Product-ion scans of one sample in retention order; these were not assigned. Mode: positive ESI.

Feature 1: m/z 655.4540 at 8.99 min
87.046 1
311.304 1
337.115 18
338.119 21
339.121 5
632.448 6
632.952 3
633.456 1
652.093 2
652.427 2
652.758 2
652.949 1
653.094 1
653.456 4
655.453 100

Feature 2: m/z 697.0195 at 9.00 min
117.095 61
157.108 45
175.138 53
186.130 29
233.182 30
313.210 30
331.218 32
389.263 84
447.307 100
448.310 25
505.348 68
506.358 21
563.394 45
564.397 18
621.438 50
679.479 50
680.482 23
693.484 33
694.484 58
695.475 27

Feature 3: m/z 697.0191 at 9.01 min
117.095 97
157.108 30
175.138 50
186.131 34
233.183 25
313.210 36
331.219 32
371.252 43
389.262 65
445.291 23
447.308 100
505.354 66
506.352 28
563.393 77
564.389 23
621.438 57
622.431 22
679.480 60
680.486 30
693.476 44
694.489 32
695.490 48

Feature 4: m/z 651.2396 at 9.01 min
337.115 100
338.119 21

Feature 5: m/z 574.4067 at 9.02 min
261.119 27
337.116 40
338.119 9
365.147 23
366.150 4
571.379 5
571.435 48
572.397 6
572.441 14
574.405 100

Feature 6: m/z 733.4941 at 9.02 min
699.500 100
700.002 77
700.503 47
701.005 15
730.520 6
731.538 9

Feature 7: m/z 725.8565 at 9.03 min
186.127 2
302.220 2
337.119 4
389.258 2
438.302 2
467.325 2
496.353 3
593.346 4
621.340 5
622.341 3
655.447 2
679.485 2
699.500 6
699.996 4
706.174 2
706.842 2
707.489 5
722.469 3
722.514 4
723.403 9
723.513 5
723.994 3
724.304 2
725.856 100

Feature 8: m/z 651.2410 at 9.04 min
337.115 100
338.118 22

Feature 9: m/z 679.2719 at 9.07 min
337.116 42
338.119 12
365.148 100
366.149 21
677.468 48

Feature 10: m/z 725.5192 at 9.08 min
115.080 3
117.093 2
337.113 4
438.305 5
467.318 3
505.347 2
525.366 4
583.419 2
593.348 3
621.355 3
621.442 3
622.343 2
679.483 4
706.832 3
722.507 5
723.420 11
723.514 8
725.515 100

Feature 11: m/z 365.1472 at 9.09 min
90.979 16
158.970 5
226.961 4
243.105 5
300.892 3
365.148 100

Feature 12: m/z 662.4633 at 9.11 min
101.064 3
337.115 4
365.147 5
460.821 3
599.449 2
632.449 3
632.952 2
658.947 15
659.453 15
659.519 14
659.958 9
660.441 4
660.522 5
660.950 2
662.460 100

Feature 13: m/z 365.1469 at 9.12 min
90.977 11
158.967 7
226.959 6
243.104 4
300.897 5
365.147 100

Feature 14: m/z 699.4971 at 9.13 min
226.959 3
306.290 1
337.114 1
349.195 1
355.280 1
362.942 1
389.260 1
648.440 1
662.457 1
662.960 2
696.239 1
696.479 2
696.641 1
696.922 1
696.975 1
697.486 5
697.980 3
699.496 100

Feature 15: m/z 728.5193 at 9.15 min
117.094 1
724.496 1
724.990 8
725.515 22
725.854 24
725.999 2
726.188 16
726.519 7
726.857 3
728.520 100

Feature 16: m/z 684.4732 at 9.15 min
87.048 1
117.098 1
200.128 1
337.114 1
338.116 1
339.121 1
365.146 1
366.114 1
366.151 3
367.153 2
387.239 1
447.306 1
621.450 1
640.060 1
661.471 5
661.976 2
662.473 1
662.971 1
663.493 1
680.461 2
680.888 1
680.964 12
681.461 7
681.968 3
682.473 1
684.473 100

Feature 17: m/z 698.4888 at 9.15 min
87.047 1
90.979 2
117.096 2
144.081 2
226.960 6
337.113 3
349.196 2
490.828 1
558.816 2
662.464 3
662.962 2
679.484 2
695.478 3
695.629 2
695.987 1
696.481 4
696.740 1
696.981 2
698.489 100

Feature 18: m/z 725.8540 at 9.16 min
117.095 6
157.108 3
175.137 5
186.129 5
233.182 3
255.166 2
371.250 3
389.262 4
390.264 3
447.306 5
496.842 3
505.349 5
525.868 2
563.391 6
593.349 3
621.346 5
621.437 5
679.479 4
722.991 3
723.412 8
723.524 6
725.855 100

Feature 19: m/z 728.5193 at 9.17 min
117.093 1
186.130 1
389.265 1
447.305 1
505.349 1
563.397 1
724.989 3
725.516 11
725.854 11
725.996 1
726.188 9
726.520 4
726.856 2
728.520 100

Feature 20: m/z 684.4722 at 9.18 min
87.047 1
233.182 1
337.118 1
338.116 1
339.123 1
365.147 1
366.150 2
367.155 1
371.255 1
621.435 1
661.469 4
661.971 3
662.471 1
662.971 1
679.474 1
680.469 1
680.962 10
681.464 6
681.965 2
682.479 1
682.965 1
684.474 100

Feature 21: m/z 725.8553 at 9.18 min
117.094 9
157.111 3
157.125 3
175.139 10
186.130 4
215.154 3
233.182 4
244.174 3
313.211 3
389.266 6
409.288 3
438.300 3
447.307 8
505.348 6
563.387 8
621.438 6
622.436 4
679.479 4
723.422 11
723.526 8
725.854 100

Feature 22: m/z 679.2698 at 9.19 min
337.115 44
338.119 11
365.147 100
366.151 25
661.472 4
676.456 5
677.477 4

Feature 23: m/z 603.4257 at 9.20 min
261.120 3
337.114 3
365.143 7
366.150 2
600.431 4
601.433 8
601.924 4
603.428 100

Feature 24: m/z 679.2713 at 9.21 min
337.115 46
338.117 11
365.147 100
366.151 22
677.479 5

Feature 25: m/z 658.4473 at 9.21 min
339.116 3
654.955 3
655.121 6
655.479 7
655.979 6
656.452 7
656.761 4
658.446 100

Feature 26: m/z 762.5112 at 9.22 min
445.248 4
727.508 4
728.519 100
728.946 5
729.019 78
729.521 40
730.023 18
730.528 4

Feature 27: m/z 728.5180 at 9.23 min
117.094 1
337.114 1
447.305 1
505.347 1
563.388 1
621.434 1
724.991 1
725.518 5
725.853 6
726.187 5
726.522 2
726.855 1
728.519 100

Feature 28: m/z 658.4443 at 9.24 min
320.874 5
447.302 3
601.098 6
601.445 4
655.107 5
655.446 13
655.950 8
656.471 8
656.695 3
656.770 4
658.445 100

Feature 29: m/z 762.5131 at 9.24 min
337.116 14
727.516 7
728.011 5
728.518 100
729.018 78
729.521 42
730.025 13
730.536 4

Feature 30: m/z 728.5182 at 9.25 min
117.094 1
337.114 1
389.262 1
447.306 1
505.348 1
563.394 1
725.518 8
725.853 9
726.187 6
726.523 3
726.857 1
728.519 100

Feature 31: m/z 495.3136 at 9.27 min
90.980 7
158.969 7
184.893 2
226.958 7
400.858 3
492.384 2
493.339 6
493.680 4
495.315 100

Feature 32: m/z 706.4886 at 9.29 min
101.063 2
108.089 2
117.095 4
158.970 4
226.958 8
233.085 5
337.116 3
365.147 49
366.148 15
367.149 4
495.312 5
632.435 3
632.958 2
651.356 5
653.370 3
661.472 4
661.969 2
702.978 16
703.486 10
703.548 8
703.806 4
703.983 4
704.139 2
704.243 2
704.479 6
704.541 4
706.489 100

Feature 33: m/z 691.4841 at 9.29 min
101.062 2
158.969 2
216.930 3
226.958 2
261.118 2
658.457 2
658.944 3
687.926 2
687.974 3
688.434 3
688.469 4
688.811 4
688.975 7
689.135 6
689.229 7
689.477 15
689.983 6
691.481 100

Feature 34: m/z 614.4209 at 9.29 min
216.931 6
226.957 8
337.118 15
357.204 5
582.423 7
611.342 5
611.434 15
611.937 12
612.440 9
614.415 100

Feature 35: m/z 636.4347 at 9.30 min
90.978 11
158.967 27
226.958 56
240.925 7
325.206 26
337.117 25
365.140 6
390.861 9
632.954 17
633.366 9
633.448 42
633.954 11
634.179 7
634.435 19
636.432 100

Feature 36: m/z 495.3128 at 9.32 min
90.979 15
158.969 18
184.900 3
226.959 7
400.853 7
493.356 5
495.316 100

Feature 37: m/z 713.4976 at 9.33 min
87.047 1
115.078 1
175.139 1
186.129 1
331.224 1
398.887 1
438.303 1
447.302 1
487.334 1
503.333 1
505.348 1
554.394 1
563.394 1
621.434 1
661.467 1
679.481 1
690.494 3
691.003 2
691.498 1
709.987 2
710.442 3
710.483 2
710.995 1
711.443 1
711.504 2
711.748 1
711.995 1
713.495 100

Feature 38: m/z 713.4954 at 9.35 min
87.047 1
117.093 1
399.225 1
409.281 1
417.259 1
447.308 1
505.348 1
563.393 1
621.434 1
661.463 1
677.484 1
679.473 1
690.492 2
690.993 3
691.497 1
709.992 1
710.485 1
710.993 1
711.506 1
713.495 100

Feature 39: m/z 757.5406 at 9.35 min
117.095 1
186.131 1
447.306 1
505.347 1
563.392 1
621.432 1
728.521 1
754.009 1
754.513 1
755.526 1
755.580 1
757.541 100

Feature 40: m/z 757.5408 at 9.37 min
117.095 1
389.263 1
447.306 1
505.349 1
563.393 1
621.438 1
757.541 100

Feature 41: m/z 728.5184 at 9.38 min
725.518 87
725.853 100
726.187 72
726.521 37
726.856 13
728.517 20

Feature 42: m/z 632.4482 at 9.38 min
158.969 7
226.956 10
337.112 2
365.152 1
390.874 2
611.421 2
629.434 2
629.517 3
629.757 1
630.102 3
630.438 3
630.504 2
630.947 2
632.447 100

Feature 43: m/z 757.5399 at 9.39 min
117.094 1
389.263 1
447.304 1
505.348 1
563.392 1
757.540 100

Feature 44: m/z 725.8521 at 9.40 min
99.085 1
351.231 1
380.258 1
389.261 1
409.278 2
409.781 1
438.300 2
438.803 1
447.305 2
467.321 2
467.825 1
496.342 1
505.346 1
525.365 1
554.389 1
563.395 1
612.431 1
667.343 1
679.481 1
722.503 1
723.162 1
723.416 3
723.518 1
723.547 1
725.853 100

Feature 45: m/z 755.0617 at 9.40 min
99.083 24
115.077 20
117.094 70
157.109 46
175.139 70
186.130 34
233.180 37
244.173 19
313.208 27
331.222 30
389.261 53
447.304 100
448.306 25
503.329 18
505.349 91
506.352 28
561.382 19
563.390 81
564.391 26
621.438 57
622.438 22
679.479 69
680.483 25
737.525 39
751.530 28
752.533 27
753.511 54

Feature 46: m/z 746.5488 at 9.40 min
117.094 36
157.108 19
175.138 23
186.131 11
233.182 23
313.207 12
331.219 19
371.248 15
389.263 51
447.305 48
448.307 12
505.349 44
506.351 14
563.393 32
564.393 14
621.434 32
622.432 11
679.483 20
713.494 43
713.998 34
714.496 17
725.518 94
725.853 100
726.186 57
726.528 38
726.858 14
737.519 21
744.537 11

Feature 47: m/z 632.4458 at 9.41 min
90.979 2
158.967 4
226.959 18
319.201 1
362.940 2
610.754 2
629.507 3
630.100 2
630.434 5
630.770 3
632.448 100

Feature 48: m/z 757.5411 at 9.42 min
117.094 1
389.262 1
447.305 1
505.350 1
563.392 1
621.436 1
757.541 100

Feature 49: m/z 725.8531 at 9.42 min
117.093 1
351.240 1
389.264 1
409.278 2
409.780 1
438.299 3
438.802 1
447.307 1
467.324 2
467.826 1
496.347 2
496.844 1
505.350 1
525.372 1
525.863 1
554.385 1
554.896 1
563.389 1
583.914 1
621.435 1
622.439 1
679.477 1
722.521 1
722.835 1
723.157 1
723.509 2
724.000 1
725.854 100

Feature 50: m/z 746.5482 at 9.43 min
117.095 44
157.109 26
175.138 32
186.129 16
233.181 15
313.208 25
331.220 20
389.265 55
390.268 12
447.305 58
448.310 15
505.349 51
506.348 15
563.393 49
564.394 16
621.435 33
622.439 19
679.480 32
713.496 15
725.519 95
725.854 100
726.188 76
726.518 49
737.531 26
743.018 18
743.522 20
744.022 12
744.531 15

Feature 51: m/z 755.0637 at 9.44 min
81.034 24
115.078 24
117.094 68
157.108 24
157.126 28
175.139 67
186.129 56
215.152 29
233.182 29
313.206 33
331.220 48
389.261 83
447.303 96
448.312 26
505.346 100
506.355 25
563.393 93
564.399 27
621.435 76
622.435 34
679.482 55
680.480 28
737.529 49
738.525 28
751.535 29
752.543 35
753.520 40

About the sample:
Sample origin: Homo sapiens
Instrument: impact
Run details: extract: methanol-water (1:1); method: C18 reverse phase, positive ESI, Bruker Maxis Impact; clinical group: healthy; material: feces
Study: SEED Grants - - Fecal
